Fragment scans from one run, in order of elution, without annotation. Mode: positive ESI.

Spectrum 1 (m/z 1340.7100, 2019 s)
mz | INTENSITY
:--- | :---
1290.5052 | 50
1280.9214 | 46
1253.9911 | 214
1224.5400 | 108
1222.5900 | 118
1130.3105 | 110
803.6324 | 71
720.3309 | 743
719.3411 | 999
671.3093 | 70
659.1562 | 117
392.2634 | 53

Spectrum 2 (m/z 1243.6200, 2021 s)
mz | INTENSITY
:--- | :---
1185.5135 | 48
1165.5735 | 56
977.5626 | 84
942.1919 | 52
891.4594 | 70
732.4922 | 40
701.2012 | 45
650.5557 | 87
623.4557 | 557
622.3347 | 999
621.5091 | 578
564.6063 | 106
510.2498 | 132
454.2939 | 51
435.2180 | 92
419.2515 | 51

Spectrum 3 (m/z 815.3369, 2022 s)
mz | INTENSITY
:--- | :---
798.6218 | 613
797.7086 | 203
780.7125 | 69
753.5834 | 41
675.5883 | 146
674.6400 | 96
631.6201 | 859
630.6213 | 350
629.6826 | 74
621.5509 | 63
461.2816 | 46
337.2637 | 494
195.9791 | 242
194.9721 | 999
183.9988 | 487

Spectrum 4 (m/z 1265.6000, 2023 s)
mz | INTENSITY
:--- | :---
645.3173 | 573
644.3292 | 999
643.3523 | 569

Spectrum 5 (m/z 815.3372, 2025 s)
mz | INTENSITY
:--- | :---
195.0358 | 999
184.0731 | 701
116.9680 | 378

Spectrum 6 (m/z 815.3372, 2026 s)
mz | INTENSITY
:--- | :---
797.6791 | 67
796.5784 | 105
673.6165 | 50
630.6503 | 484
629.6100 | 224
194.9375 | 999
183.9388 | 110

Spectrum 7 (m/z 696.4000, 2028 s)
mz | INTENSITY
:--- | :---
679.3676 | 92
678.4170 | 268
677.5344 | 51
654.2687 | 107
651.3903 | 260
640.2463 | 67
638.5101 | 60
633.5924 | 126
623.3554 | 296
622.4982 | 147
621.4095 | 999
598.4946 | 87
579.5418 | 51
576.5765 | 63
511.4211 | 204
412.2162 | 67

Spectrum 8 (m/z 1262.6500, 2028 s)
mz | INTENSITY
:--- | :---
1244.9215 | 164
1226.5856 | 130
1103.3147 | 113
1077.2416 | 81
952.0596 | 999
847.6196 | 54

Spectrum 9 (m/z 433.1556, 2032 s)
mz | INTENSITY
:--- | :---
377.0862 | 999
320.9927 | 267
279.1007 | 215
244.9552 | 103
222.9818 | 69
215.1159 | 71

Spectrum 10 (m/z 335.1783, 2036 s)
mz | INTENSITY
:--- | :---
317.2385 | 52
281.1471 | 85
279.0853 | 999
277.1241 | 96
271.2090 | 386
243.1539 | 401
223.0265 | 220
215.0985 | 92
213.1254 | 80

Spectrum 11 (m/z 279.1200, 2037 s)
mz | INTENSITY
:--- | :---
261.1656 | 135
222.9743 | 999
215.0890 | 253
204.9712 | 445
187.1296 | 77
149.0402 | 80

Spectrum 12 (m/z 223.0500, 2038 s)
mz | INTENSITY
:--- | :---
207.0197 | 279
205.0889 | 999
195.1822 | 57
187.1997 | 50
177.0350 | 231
165.1944 | 60
163.1622 | 41
159.1427 | 246
156.9700 | 79
147.1412 | 43
143.1065 | 43

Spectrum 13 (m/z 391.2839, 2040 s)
mz | INTENSITY
:--- | :---
373.2986 | 49
279.0993 | 999
260.9908 | 256
166.9483 | 210
148.9476 | 979
113.0503 | 314

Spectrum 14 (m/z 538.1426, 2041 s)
mz | INTENSITY
:--- | :---
521.1478 | 999
520.4161 | 162
505.0915 | 411
493.4096 | 97
282.9966 | 100
282.0327 | 43
280.9894 | 79

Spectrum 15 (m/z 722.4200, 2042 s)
mz | INTENSITY
:--- | :---
705.5482 | 313
704.4156 | 305
679.6257 | 47
677.6886 | 165
665.3971 | 60
664.5239 | 78
662.4744 | 60
659.6667 | 108
641.5322 | 58
635.3953 | 75
624.4883 | 73
623.3356 | 999
622.4012 | 365
621.4563 | 128
581.5551 | 69
579.5735 | 114
537.5640 | 134
496.4820 | 70
185.0436 | 43
183.9908 | 99

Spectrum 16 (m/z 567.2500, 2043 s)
mz | INTENSITY
:--- | :---
567.2526 | 919
511.1906 | 999
510.6816 | 53
510.1860 | 241
455.1308 | 247
454.1248 | 105
378.0922 | 56
337.1823 | 135
336.1803 | 113
299.0564 | 54
281.1192 | 129
280.1180 | 283
279.1139 | 180
273.2128 | 94
272.2095 | 148
271.2065 | 104
225.0583 | 88
224.0521 | 84
223.0503 | 197
217.1475 | 79
216.1454 | 113
215.1433 | 140

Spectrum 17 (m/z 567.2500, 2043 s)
mz | INTENSITY
:--- | :---
549.1920 | 64
522.1564 | 970
521.4560 | 159
511.2214 | 999
510.2457 | 302
455.1454 | 42
337.1477 | 67
336.1534 | 81
335.2026 | 48
300.1052 | 41
299.1424 | 44
281.0995 | 44
273.2844 | 46
272.2703 | 48

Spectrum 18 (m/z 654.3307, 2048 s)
mz | INTENSITY
:--- | :---
637.3890 | 999
636.7635 | 148
598.4010 | 108
591.5829 | 41
469.4944 | 43

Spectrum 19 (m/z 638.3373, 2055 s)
mz | INTENSITY
:--- | :---
582.2449 | 999
581.2429 | 145
526.1826 | 352
525.1783 | 128
394.0894 | 71
393.0854 | 91
337.0210 | 51

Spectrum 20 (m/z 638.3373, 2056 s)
mz | INTENSITY
:--- | :---
621.3184 | 795
620.3696 | 51
583.1839 | 43
582.2502 | 999
581.2078 | 183

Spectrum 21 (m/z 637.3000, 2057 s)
mz | INTENSITY
:--- | :---
637.3049 | 314
581.2425 | 999
525.1795 | 260
393.0864 | 70

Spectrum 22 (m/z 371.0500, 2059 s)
mz | INTENSITY
:--- | :---
355.0390 | 387
353.1379 | 204
329.0152 | 999
325.3082 | 43
311.1384 | 69
295.0773 | 124
269.0564 | 56
259.1984 | 502
241.1981 | 164
195.0134 | 209
147.1001 | 121
129.0205 | 155

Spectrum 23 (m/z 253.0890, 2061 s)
mz | INTENSITY
:--- | :---
235.1527 | 999
225.1253 | 74
217.1615 | 206
211.0077 | 776
209.2434 | 58
207.2008 | 116
197.1455 | 112
195.0115 | 789
193.0924 | 252
179.1074 | 45
175.0543 | 51
169.0011 | 58
123.0779 | 57
111.1380 | 48

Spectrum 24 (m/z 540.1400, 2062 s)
mz | INTENSITY
:--- | :---
523.1592 | 999
522.3643 | 316
521.5734 | 98
507.1430 | 276
505.5419 | 63
495.3552 | 322
494.3571 | 76
482.3287 | 105
477.3857 | 408
459.4635 | 133
441.3548 | 46
283.0501 | 101

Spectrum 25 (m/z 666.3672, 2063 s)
mz | INTENSITY
:--- | :---
621.3098 | 999
565.2477 | 122
509.1845 | 384
453.1225 | 85
433.1537 | 61
335.1769 | 97
279.1143 | 95
271.2056 | 65
223.0516 | 46

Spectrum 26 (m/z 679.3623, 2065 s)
mz | INTENSITY
:--- | :---
662.5861 | 589
661.4582 | 999
634.6505 | 212
623.2396 | 267
621.6133 | 219
619.5773 | 337
616.6929 | 199
615.5140 | 249
591.5646 | 129
585.3376 | 152
581.5450 | 192
577.3680 | 175
572.8423 | 127
561.4463 | 115
559.3787 | 164
556.3677 | 110
549.4727 | 188
534.6520 | 116
495.4484 | 114
494.4439 | 167
489.4315 | 181
184.0172 | 334

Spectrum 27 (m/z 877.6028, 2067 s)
mz | INTENSITY
:--- | :---
554.3574 | 89
498.2957 | 71
470.2274 | 74
396.2129 | 45
364.1866 | 252
336.1911 | 604
219.1739 | 999
184.0729 | 42
163.1117 | 101

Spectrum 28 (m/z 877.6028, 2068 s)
mz | INTENSITY
:--- | :---
859.5536 | 63
832.4537 | 55
776.4421 | 102
772.5240 | 157
720.4236 | 52
688.3545 | 282
660.4734 | 83
632.2737 | 477
614.3427 | 115
576.2788 | 999
558.2390 | 363
554.4515 | 49
526.3564 | 102
470.1699 | 680
396.1572 | 443
364.2061 | 268
336.1681 | 75
219.0458 | 343

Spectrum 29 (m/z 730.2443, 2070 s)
mz | INTENSITY
:--- | :---
712.4824 | 48
667.1274 | 431
651.2161 | 59
589.5470 | 65
519.1278 | 126
445.1103 | 960
429.0897 | 999
371.0904 | 583
355.0482 | 367
340.9856 | 56
297.0190 | 187
281.0043 | 127
222.9946 | 198
206.9751 | 81

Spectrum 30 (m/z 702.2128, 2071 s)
mz | INTENSITY
:--- | :---
685.6066 | 178
684.5811 | 280
667.2371 | 727
666.4490 | 175
658.3837 | 50
656.5045 | 65
650.9810 | 93
604.5756 | 89
561.5398 | 83
519.2457 | 81
517.3685 | 75
507.2427 | 83
503.4128 | 54
467.4240 | 70
462.9900 | 92
445.0934 | 999
429.1042 | 449
371.0419 | 546
355.0601 | 186
297.1134 | 153
223.0247 | 199
207.0200 | 81

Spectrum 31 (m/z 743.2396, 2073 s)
mz | INTENSITY
:--- | :---
725.7926 | 746
724.7806 | 893
699.4729 | 239
698.3660 | 999
697.3116 | 209
687.4768 | 194
685.4680 | 374
683.5729 | 628
669.4987 | 152
662.4338 | 168
655.9718 | 156
645.5896 | 645
644.5083 | 183
602.4775 | 517
601.5969 | 142
595.5034 | 208
548.5161 | 232
537.1140 | 158
459.3700 | 214
437.4316 | 151
415.2687 | 173
184.0174 | 589

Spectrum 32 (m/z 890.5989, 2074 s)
mz | INTENSITY
:--- | :---
873.6395 | 277
872.6588 | 778
858.6150 | 222
853.5592 | 108
845.7308 | 125
832.6923 | 184
803.6313 | 495
791.9309 | 114
771.6440 | 318
749.6853 | 130
718.8668 | 115
718.2385 | 292
715.4847 | 123
707.4125 | 112
705.6348 | 999
675.5172 | 170
651.5126 | 589
606.3425 | 378
387.3153 | 463
385.2921 | 115
363.1945 | 156
361.3162 | 162

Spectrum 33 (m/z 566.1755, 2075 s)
mz | INTENSITY
:--- | :---
549.4344 | 51
548.3832 | 94
521.0848 | 999
510.2258 | 240
509.2660 | 52
503.2429 | 108
371.2352 | 40
297.1020 | 45

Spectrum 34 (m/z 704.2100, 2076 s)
mz | INTENSITY
:--- | :---
687.3096 | 90
686.5774 | 178
669.1849 | 999
668.5143 | 219
653.2818 | 91
447.1628 | 652
446.1719 | 262
445.1486 | 337
431.1202 | 281
430.1550 | 114
429.2027 | 135
373.1143 | 319
372.1107 | 135
371.2027 | 261
357.1466 | 173
356.1516 | 118
355.2145 | 79
299.0396 | 70
297.1229 | 78
281.1172 | 85
223.0158 | 96
184.0136 | 277

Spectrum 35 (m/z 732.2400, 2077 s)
mz | INTENSITY
:--- | :---
669.1415 | 863
653.1882 | 92
521.2245 | 200
447.1566 | 999
446.1818 | 424
445.0784 | 427
431.1133 | 904
430.1757 | 346
429.1199 | 443
373.2202 | 485
372.1682 | 272
371.0875 | 422
357.0834 | 380
356.1116 | 179
355.1114 | 206
299.1796 | 118
297.0522 | 101
281.1083 | 120
225.0348 | 82
223.1339 | 189
207.0201 | 99
184.0484 | 216

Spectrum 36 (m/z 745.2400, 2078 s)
mz | INTENSITY
:--- | :---
727.7255 | 612
726.4974 | 282
715.8457 | 475
709.6414 | 251
702.7772 | 218
686.6238 | 354
685.8193 | 255
673.4504 | 215
666.5258 | 245
660.1361 | 484
651.4611 | 281
647.5314 | 227
604.8240 | 308
597.5417 | 284
560.3990 | 325
523.5166 | 243
475.1290 | 261
446.2906 | 290
337.4038 | 271
334.3492 | 305
273.2806 | 234
184.0711 | 999

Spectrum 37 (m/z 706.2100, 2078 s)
mz | INTENSITY
:--- | :---
697.3846 | 92
688.6848 | 269
671.1895 | 703
669.8155 | 76
619.3026 | 70
608.5562 | 64
521.3929 | 198
466.3796 | 73
449.1632 | 410
448.2576 | 178
447.1648 | 152
433.1394 | 110
431.2684 | 227
375.1379 | 131
373.0864 | 61
364.4456 | 79
356.9669 | 57
356.2090 | 61
317.3482 | 67
299.1103 | 60
183.9481 | 999
177.0094 | 61

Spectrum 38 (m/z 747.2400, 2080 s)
mz | INTENSITY
:--- | :---
730.5361 | 55
729.6617 | 80
728.6396 | 57
659.3107 | 45
649.7051 | 107
606.5476 | 105
185.0144 | 82
184.0030 | 999

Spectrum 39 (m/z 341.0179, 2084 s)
mz | INTENSITY
:--- | :---
325.9145 | 167
324.8771 | 694
323.2747 | 999
322.2574 | 114
299.3642 | 40
295.2667 | 61
281.2078 | 94
211.1255 | 42
209.2209 | 45
193.2132 | 48
137.0665 | 43
97.1249 | 42

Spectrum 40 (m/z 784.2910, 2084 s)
mz | INTENSITY
:--- | :---
577.5190 | 67
211.0361 | 58
207.9978 | 232
185.0773 | 75
184.0732 | 999
155.0102 | 182
131.0856 | 46
105.0700 | 41
100.1122 | 268
98.9843 | 44
95.0860 | 46
93.0701 | 41

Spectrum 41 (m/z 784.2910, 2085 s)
mz | INTENSITY
:--- | :---
767.5795 | 162
766.5291 | 456
765.6869 | 173
739.4636 | 127
725.5907 | 251
724.5835 | 265
697.4343 | 196
686.6005 | 165
667.1245 | 130
648.5967 | 145
643.5909 | 525
599.5142 | 999
577.5635 | 162
527.2593 | 128
474.2578 | 139
473.2963 | 406
421.2769 | 259
364.3655 | 150
337.1684 | 165
207.9691 | 240
185.0061 | 191
184.0551 | 645

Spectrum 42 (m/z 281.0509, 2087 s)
mz | INTENSITY
:--- | :---
264.2937 | 44
263.1894 | 999
245.2055 | 244
239.2806 | 86
237.1646 | 47
235.2352 | 147
223.1747 | 49
221.1655 | 123
207.1059 | 63
197.1910 | 46
189.0146 | 52
179.1626 | 52
169.1512 | 61
165.1820 | 41
163.1422 | 58
123.1643 | 47
105.0823 | 74

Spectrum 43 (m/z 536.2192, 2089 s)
mz | INTENSITY
:--- | :---
415.0369 | 458
359.0292 | 145
344.9762 | 225
341.0184 | 95
326.9658 | 74
299.0618 | 999
281.0512 | 801
239.0943 | 61
225.0428 | 58
223.0635 | 109
221.0843 | 109
167.0549 | 103
149.0449 | 578
147.0655 | 45

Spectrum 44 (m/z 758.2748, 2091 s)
mz | INTENSITY
:--- | :---
741.6443 | 44
740.7089 | 260
739.8046 | 45
700.2808 | 42
699.5386 | 86
698.6185 | 205
697.6808 | 46
695.6997 | 42
617.6382 | 202
574.4803 | 47
573.3798 | 74
503.0580 | 657
429.0745 | 336
355.1264 | 62
341.0370 | 137
281.0040 | 605
185.1166 | 43
184.0024 | 999

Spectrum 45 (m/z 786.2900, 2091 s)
mz | INTENSITY
:--- | :---
207.9982 | 112
185.0770 | 46
184.0731 | 999
101.1155 | 61
100.1121 | 624

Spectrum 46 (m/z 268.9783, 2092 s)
mz | INTENSITY
:--- | :---
268.9786 | 999
252.9656 | 21
251.1994 | 13
191.0240 | 13
184.8566 | 9
177.0073 | 9
149.1335 | 12
137.1321 | 9
135.1179 | 9
123.1166 | 13
121.1012 | 15
119.9958 | 6
116.9684 | 12
109.1012 | 18
107.0857 | 11
104.9924 | 21
97.1010 | 7
95.0860 | 21

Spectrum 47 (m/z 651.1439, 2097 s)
mz | INTENSITY
:--- | :---
633.5115 | 928
632.5282 | 475
606.5305 | 225
605.5541 | 663
595.4331 | 401
593.4944 | 206
592.6095 | 151
588.6171 | 151
569.2755 | 219
547.4913 | 170
535.3314 | 175
521.5349 | 224
445.2011 | 316
429.2118 | 263
399.1205 | 180
389.3203 | 193
341.3404 | 999
325.2924 | 161
311.1591 | 154
267.3225 | 159
184.1144 | 221
183.0675 | 152

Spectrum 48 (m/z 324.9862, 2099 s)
mz | INTENSITY
:--- | :---
308.2178 | 55
307.1895 | 999
306.3193 | 304
297.2177 | 41
289.3425 | 87
284.0705 | 65
280.1680 | 75
279.2508 | 248
268.2150 | 41
265.1493 | 114
251.1448 | 47
179.1555 | 45
165.1187 | 44
153.0173 | 60
137.0778 | 70
123.0879 | 45

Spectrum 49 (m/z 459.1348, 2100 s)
mz | INTENSITY
:--- | :---
355.0697 | 96
299.0617 | 52
285.0096 | 55
281.0511 | 44
239.0946 | 42
237.0790 | 999
221.0841 | 100
181.0710 | 51
163.0604 | 188
149.0448 | 52

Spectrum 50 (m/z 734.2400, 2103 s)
mz | INTENSITY
:--- | :---
671.3062 | 669
655.2593 | 128
449.1453 | 713
448.1696 | 415
447.0564 | 708
433.1237 | 635
432.1578 | 428
431.1236 | 676
430.1760 | 167
429.1390 | 140
375.1881 | 275
374.1793 | 349
373.1065 | 481
372.1762 | 222
371.1953 | 199
359.1611 | 132
357.1753 | 400
299.1407 | 139
283.0319 | 136
225.0688 | 136
223.1048 | 148
184.0051 | 999

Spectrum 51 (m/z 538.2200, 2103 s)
mz | INTENSITY
:--- | :---
521.1636 | 999
520.3159 | 331
505.0820 | 393
493.3526 | 96
461.2281 | 118
397.3647 | 49
282.9792 | 83
281.9708 | 46
280.9801 | 100

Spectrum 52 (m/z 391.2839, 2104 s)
mz | INTENSITY
:--- | :---
373.3042 | 74
279.0584 | 996
261.0498 | 185
260.2719 | 41
166.9513 | 208
148.9416 | 999
113.0544 | 320
71.0805 | 154

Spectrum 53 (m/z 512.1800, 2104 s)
mz | INTENSITY
:--- | :---
241.0722 | 230
240.0770 | 246
239.0758 | 999
238.0796 | 325
237.0791 | 466

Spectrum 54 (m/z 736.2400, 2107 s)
mz | INTENSITY
:--- | :---
673.2341 | 381
672.1621 | 107
551.5282 | 101
451.1593 | 155
450.1036 | 143
449.1522 | 322
448.1305 | 210
447.1730 | 168
435.1800 | 160
434.1365 | 150
433.1514 | 314
432.0932 | 169
431.0962 | 96
377.1639 | 116
376.3750 | 91
375.2214 | 108
374.1939 | 120
373.0890 | 101
359.1530 | 103
357.0479 | 90
184.9992 | 199
184.0027 | 999

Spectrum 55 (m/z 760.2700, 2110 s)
mz | INTENSITY
:--- | :---
743.6661 | 54
742.6344 | 157
741.5496 | 68
724.5861 | 52
619.6953 | 76
575.5271 | 289
505.1856 | 167
504.1773 | 86
503.1682 | 62
474.1050 | 65
431.2268 | 86
429.1634 | 65
371.0808 | 69
364.3184 | 60
355.0956 | 72
343.1367 | 47
282.9935 | 87
282.1003 | 51
281.0340 | 124
184.0301 | 999

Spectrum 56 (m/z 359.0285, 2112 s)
mz | INTENSITY
:--- | :---
342.9069 | 96
342.1513 | 347
341.1631 | 999
340.3071 | 173
323.0657 | 132
317.0497 | 135
315.0996 | 310
314.1996 | 698
313.1657 | 235
301.1309 | 195
299.0751 | 200
295.9322 | 188
285.0025 | 147
271.1114 | 639
268.9258 | 421
261.2376 | 129
233.2726 | 140
220.8663 | 115
214.0257 | 221
211.0756 | 196
173.0343 | 94
171.0905 | 176

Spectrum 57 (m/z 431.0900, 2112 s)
mz | INTENSITY
:--- | :---
431.0859 | 68
361.0258 | 999
360.0285 | 151
359.0286 | 163
343.0153 | 702
342.0182 | 120
341.0177 | 130
326.9850 | 65
210.9498 | 65
208.9527 | 133
167.0552 | 73
151.0416 | 121
150.0439 | 50
149.0448 | 404
98.9842 | 668

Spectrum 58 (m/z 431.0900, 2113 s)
mz | INTENSITY
:--- | :---
343.0429 | 999
342.0356 | 157
341.0425 | 174
320.9481 | 228
319.0033 | 119
237.1530 | 41

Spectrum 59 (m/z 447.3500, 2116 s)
mz | INTENSITY
:--- | :---
431.0901 | 999
430.3597 | 60
429.3153 | 68
342.8786 | 55
307.1124 | 118
289.0261 | 390
141.0556 | 225
99.1263 | 61
85.1171 | 71

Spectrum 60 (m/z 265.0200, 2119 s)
mz | INTENSITY
:--- | :---
248.0060 | 127
247.1086 | 999
229.2168 | 182
223.1320 | 127
219.1469 | 117
207.0705 | 93
206.1162 | 47
205.2061 | 72
201.2090 | 44
191.0877 | 52
187.1964 | 45
169.1341 | 64
163.1385 | 44
161.1809 | 58
159.1761 | 45
139.1282 | 42
109.1049 | 44

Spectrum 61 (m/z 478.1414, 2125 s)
mz | INTENSITY
:--- | :---
461.1624 | 501
460.4166 | 406
459.4649 | 62
446.0668 | 58
443.3426 | 48
442.5174 | 41
434.2531 | 43
433.3097 | 999
431.6753 | 43
429.0592 | 106
419.4396 | 60
418.2440 | 73
415.4305 | 83
404.4771 | 45
348.2320 | 52
342.3640 | 42
298.0180 | 47
157.0220 | 53
127.1182 | 69
99.0665 | 45

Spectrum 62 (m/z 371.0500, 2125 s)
mz | INTENSITY
:--- | :---
371.0549 | 59
355.0696 | 41
353.0437 | 42
329.0074 | 115
310.9969 | 102
268.9497 | 81
195.0359 | 999
116.9681 | 146

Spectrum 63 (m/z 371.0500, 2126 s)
mz | INTENSITY
:--- | :---
355.0977 | 999
353.1071 | 135
329.0165 | 579
311.0332 | 98
295.0444 | 45
259.1593 | 300
241.1640 | 81
195.0373 | 117
147.0765 | 69
129.0218 | 99

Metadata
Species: Mus musculus
MS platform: LTQ Orbitrap Velos
Run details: method: lipidomics LC-MS/MS positive mode, LTQ Orbitrap Velos; time: 4 days; material: lung
Project: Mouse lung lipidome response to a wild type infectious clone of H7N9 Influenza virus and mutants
